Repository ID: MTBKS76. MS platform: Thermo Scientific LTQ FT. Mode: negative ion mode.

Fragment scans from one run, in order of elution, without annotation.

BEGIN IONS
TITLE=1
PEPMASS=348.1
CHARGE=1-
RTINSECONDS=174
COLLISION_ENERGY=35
207.0 976
208.1 31
278.9 71
290.8 407
304.0 999
305.1 46
END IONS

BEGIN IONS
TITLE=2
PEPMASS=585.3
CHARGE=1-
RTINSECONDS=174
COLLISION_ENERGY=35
217.1 27
235.2 55
349.1 74
367.2 999
368.3 191
409.1 252
410.2 42
421.1 34
516.7 32
526.7 24
539.6 33
END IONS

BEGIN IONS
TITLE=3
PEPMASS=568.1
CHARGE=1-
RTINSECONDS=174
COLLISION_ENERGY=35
207.0 192
218.9 37
304.0 168
324.9 32
347.9 999
349.0 44
498.8 50
499.7 22
500.7 64
508.7 34
520.8 28
521.7 33
522.7 36
END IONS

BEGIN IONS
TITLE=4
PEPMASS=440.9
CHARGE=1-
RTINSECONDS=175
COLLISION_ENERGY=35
160.9 124
162.9 104
218.9 999
219.9 161
220.9 908
287.0 87
305.0 66
371.8 131
372.8 235
373.8 64
394.9 54
395.9 56
396.9 53
422.1 54
END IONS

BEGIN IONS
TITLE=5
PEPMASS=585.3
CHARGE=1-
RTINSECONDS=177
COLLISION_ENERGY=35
235.1 86
349.2 46
367.1 999
368.2 148
409.2 194
410.2 55
421.2 38
516.6 24
537.8 23
538.9 34
539.8 28
END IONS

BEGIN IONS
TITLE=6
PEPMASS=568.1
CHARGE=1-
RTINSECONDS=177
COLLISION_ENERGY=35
207.0 226
219.0 47
304.1 195
347.8 999
348.9 43
432.6 29
498.6 88
499.8 37
500.8 148
508.9 31
520.4 34
521.0 27
522.0 71
522.9 41
END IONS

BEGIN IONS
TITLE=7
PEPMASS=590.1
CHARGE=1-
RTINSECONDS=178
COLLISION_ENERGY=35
207.0 560
304.0 699
370.2 137
448.9 999
450.0 128
465.1 101
519.8 133
520.8 160
522.7 996
531.9 679
532.8 84
542.7 107
543.5 132
544.5 135
END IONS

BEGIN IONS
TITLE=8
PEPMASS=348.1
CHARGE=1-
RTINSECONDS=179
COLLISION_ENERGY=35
207.0 923
208.1 34
278.9 68
280.8 25
290.8 400
304.0 999
305.0 47
END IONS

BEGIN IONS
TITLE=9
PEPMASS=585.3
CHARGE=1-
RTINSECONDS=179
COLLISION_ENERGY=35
217.1 27
235.2 106
349.3 58
367.1 999
368.1 209
409.1 187
410.1 37
421.2 55
515.7 21
516.9 40
537.6 28
539.0 26
END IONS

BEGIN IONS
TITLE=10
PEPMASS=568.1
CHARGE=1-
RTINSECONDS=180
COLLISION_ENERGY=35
207.0 151
218.9 36
304.0 179
347.8 999
348.9 37
430.8 36
432.6 51
498.7 37
499.8 24
500.8 100
510.7 27
520.7 46
521.6 43
522.5 40
END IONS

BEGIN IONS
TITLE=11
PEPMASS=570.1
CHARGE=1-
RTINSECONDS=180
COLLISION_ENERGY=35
207.0 171
304.0 118
347.8 999
348.9 344
350.0 121
432.7 80
500.8 68
501.7 60
502.8 185
510.9 56
512.9 46
523.1 55
523.8 151
524.8 46
END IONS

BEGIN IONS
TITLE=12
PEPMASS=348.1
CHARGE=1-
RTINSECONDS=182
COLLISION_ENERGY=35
206.9 999
208.0 46
278.9 53
280.9 23
290.9 387
304.0 925
305.0 53
320.9 25
END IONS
